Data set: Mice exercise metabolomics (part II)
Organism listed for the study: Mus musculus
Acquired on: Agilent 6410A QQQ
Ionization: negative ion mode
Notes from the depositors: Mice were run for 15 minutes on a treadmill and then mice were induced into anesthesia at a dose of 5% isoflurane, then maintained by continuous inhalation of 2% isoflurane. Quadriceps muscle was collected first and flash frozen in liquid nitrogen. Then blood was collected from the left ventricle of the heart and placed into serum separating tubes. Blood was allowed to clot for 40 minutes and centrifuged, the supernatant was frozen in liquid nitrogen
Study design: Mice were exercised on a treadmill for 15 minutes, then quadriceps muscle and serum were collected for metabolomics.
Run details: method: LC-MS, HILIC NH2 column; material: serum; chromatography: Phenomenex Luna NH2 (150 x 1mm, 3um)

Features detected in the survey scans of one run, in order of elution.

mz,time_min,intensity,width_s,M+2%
880.021,20.46,7.1e2,68,-
501.265,20.46,6.7e2,26,-
982.998,20.48,1.5e3,69,-
256.242,20.48,7.9e2,7,-
310.908,20.49,1.9e3,7,-
162.842,20.49,1.8e3,41,-
293.892,20.49,7.1e2,9,-
442.871,20.53,8.7e2,61,-
255.825,20.54,1.5e3,22,-
155.951,20.54,9.6e2,12,-
283.266,20.56,1.7e3,33,-
461.273,20.56,1.0e3,27,-
197.044,20.56,9.5e2,8,-
380.911,20.56,6.8e2,10,-
195.813,20.58,1.8e3,52,-
337.900,20.58,1.7e3,47,-
285.105,20.59,8.1e2,16,-
171.144,20.59,8.1e2,14,-
209.937,20.61,2.0e3,8,-
194.912,20.61,1.4e3,24,-
156.950,20.61,8.8e2,20,-
160.846,20.63,1.4e3,19,-
249.041,20.63,1.4e3,41,-
314.908,20.64,2.0e3,90,-
283.268,20.64,1.5e3,45,-
274.883,20.64,1.0e3,7,-
193.058,20.64,8.5e2,41,-
272.889,20.66,1.6e3,13,-
134.897,20.66,9.6e2,23,-
325.022,20.66,8.6e2,13,-
380.907,20.66,7.4e2,14,-
289.912,20.68,1.2e3,93,-
268.903,20.68,9.1e2,53,-
260.923,20.69,9.2e2,61,-
488.289,20.71,7.7e2,10,-
293.895,20.71,7.4e2,25,-
313.911,20.74,1.3e3,93,-
370.870,20.74,1.0e3,9,-
276.934,20.74,9.8e2,70,-
155.948,20.74,8.2e2,10,-
372.972,20.76,9.0e2,46,-
444.245,20.76,7.6e2,35,-
489.282,20.78,1.2e3,28,-
219.847,20.79,1.2e3,29,-
212.934,20.79,1.1e3,19,-
221.844,20.79,1.0e3,28,-
414.875,20.79,8.1e2,49,-
209.937,20.81,1.8e3,5,-
272.886,20.81,1.5e3,46,-
143.110,20.81,1.0e3,6,-
395.869,20.81,8.2e2,26,-
297.824,20.83,1.7e3,25,-
248.973,20.84,1.6e3,5,-
197.041,20.84,9.0e2,29,-
442.869,20.84,7.8e2,8,-
171.140,20.84,7.5e2,18,-
257.928,20.86,2.0e3,69,-
461.270,20.86,8.7e2,9,-
505.277,20.86,7.9e2,41,-
116.965,20.88,6.9e2,13,-
310.907,20.89,2.1e3,8,-
311.911,20.89,1.6e3,29,-
134.900,20.89,8.6e2,13,-
325.018,20.89,7.9e2,9,-
449.293,20.89,6.9e2,75,-
578.815,20.89,6.6e2,38,-
115.079,20.91,1.2e3,35,-
199.809,20.91,1.1e3,13,-
143.113,20.91,8.4e2,12,-
191.025,20.93,1.2e3,11,-
59.017,20.93,9.2e2,30,-
395.871,20.93,8.5e2,12,-
314.913,20.94,2.0e3,14,-
212.936,20.94,6.8e2,6,-
276.938,20.96,9.8e2,5,-
442.870,20.96,9.4e2,14,-
219.851,20.96,9.2e2,11,-
518.851,20.96,7.6e2,17,-
274.884,20.98,1.3e3,30,-
249.042,20.98,1.1e3,12,-
290.911,20.98,8.5e2,15,-
171.144,20.98,8.2e2,13,-
208.075,20.98,7.8e2,9,-
293.893,20.98,7.2e2,22,-
162.842,20.99,1.6e3,25,-
211.937,20.99,1.1e3,26,-
285.104,20.99,7.6e2,11,-
370.875,21.01,7.8e2,24,-
488.291,21.01,7.5e2,10,-
299.823,21.03,1.3e3,74,-
325.024,21.03,9.2e2,13,-
329.925,21.03,7.3e2,35,-
209.938,21.04,2.0e3,29,-
196.907,21.04,1.3e3,35,-
311.917,21.04,1.2e3,7,-
335.798,21.04,6.6e2,19,-
380.911,21.06,8.4e2,15,-
155.949,21.08,9.7e2,19,-
332.918,21.09,1.4e3,55,-
276.933,21.09,1.1e3,15,-
488.284,21.11,7.9e2,22,-
294.896,21.11,6.8e2,6,-
194.910,21.13,1.4e3,25,-
134.896,21.13,1.0e3,7,-
143.109,21.13,7.9e2,15,-
160.845,21.14,1.9e3,41,-
366.890,21.14,1.8e3,78,-
157.127,21.16,1.9e3,19,-
249.038,21.16,1.3e3,18,-
297.827,21.18,1.9e3,8,-
475.845,21.18,6.7e2,63,-
116.966,21.18,6.6e2,7,-
199.806,21.19,1.1e3,7,-
461.269,21.19,9.9e2,16,-
219.847,21.21,1.2e3,9,-
191.024,21.21,1.1e3,25,-
290.907,21.21,9.8e2,7,-
261.058,21.21,9.5e2,20,-
338.900,21.23,1.5e3,137,-
198.957,21.23,1.3e3,35,-
395.872,21.23,9.0e2,8,-
335.794,21.23,7.8e2,9,-
116.962,21.23,7.4e2,8,-
209.071,21.23,6.9e2,16,-
440.875,21.24,1.5e3,51,-
221.847,21.24,7.7e2,29,-
214.918,21.26,1.8e3,36,-
235.189,21.26,6.7e2,24,-
257.821,21.28,1.4e3,18,-
176.049,21.28,1.4e3,107,-
199.809,21.28,1.0e3,7,-
276.935,21.28,1.0e3,7,-
352.861,21.28,8.6e2,43,-
325.019,21.28,8.2e2,9,-
470.258,21.28,6.9e2,58,-
134.901,21.28,6.7e2,9,-
489.282,21.29,1.1e3,30,-
115.079,21.29,8.8e2,38,-
260.923,21.29,8.4e2,5,-
256.235,21.29,8.1e2,9,-
211.933,21.33,7.2e2,6,-
248.976,21.34,1.4e3,50,-
156.947,21.34,9.8e2,19,-
289.912,21.36,1.0e3,15,-
534.813,21.36,8.3e2,39,-
318.890,21.36,7.5e2,36,-
257.928,21.38,2.0e3,33,-
313.914,21.38,1.3e3,38,-
116.965,21.38,8.4e2,37,-
186.977,21.38,7.2e2,10,-
331.923,21.39,1.1e3,33,-
174.958,21.41,1.8e3,57,-
272.889,21.41,1.7e3,23,-
276.937,21.41,9.8e2,10,-
199.809,21.41,9.7e2,16,-
211.937,21.43,7.7e2,8,-
134.899,21.44,7.1e2,19,-
297.826,21.46,1.4e3,19,-
372.973,21.46,8.0e2,8,-
395.873,21.48,8.1e2,9,-
268.908,21.48,7.6e2,6,-
255.825,21.51,1.7e3,46,-
219.849,21.51,1.1e3,14,-
235.185,21.51,6.9e2,15,-
212.935,21.51,6.7e2,23,-
414.879,21.53,9.9e2,66,-
261.063,21.53,9.2e2,20,-
461.270,21.53,8.0e2,14,-
489.280,21.54,1.1e3,49,-
442.869,21.54,9.6e2,31,-
534.808,21.54,7.7e2,30,-
195.814,21.58,1.7e3,28,-
257.823,21.58,1.4e3,25,-
160.844,21.59,1.7e3,10,-
157.126,21.59,1.6e3,61,-
332.918,21.59,1.1e3,11,-
370.872,21.59,9.8e2,60,-
196.905,21.61,1.4e3,10,-
157.128,21.61,1.4e3,11,-
155.949,21.61,1.2e3,33,-
477.268,21.61,9.0e2,72,-
141.020,21.61,6.6e2,7,-
249.040,21.63,1.2e3,10,-
313.910,21.63,1.1e3,10,-
173.961,21.64,2.0e3,77,-
198.957,21.64,1.2e3,28,-
143.113,21.64,1.0e3,58,-
285.103,21.64,1.0e3,16,-
352.862,21.64,7.9e2,7,-
171.142,21.64,7.7e2,26,-
289.910,21.66,9.8e2,10,-
156.947,21.66,9.7e2,10,-
276.938,21.66,9.1e2,17,-
256.241,21.66,8.0e2,18,-
521.009,21.66,7.8e2,11,-
578.815,21.68,6.8e2,36,-
433.297,21.69,1.0e3,47,-
197.814,21.73,1.8e3,16,-
209.940,21.73,1.8e3,16,-
272.886,21.73,1.7e3,19,-
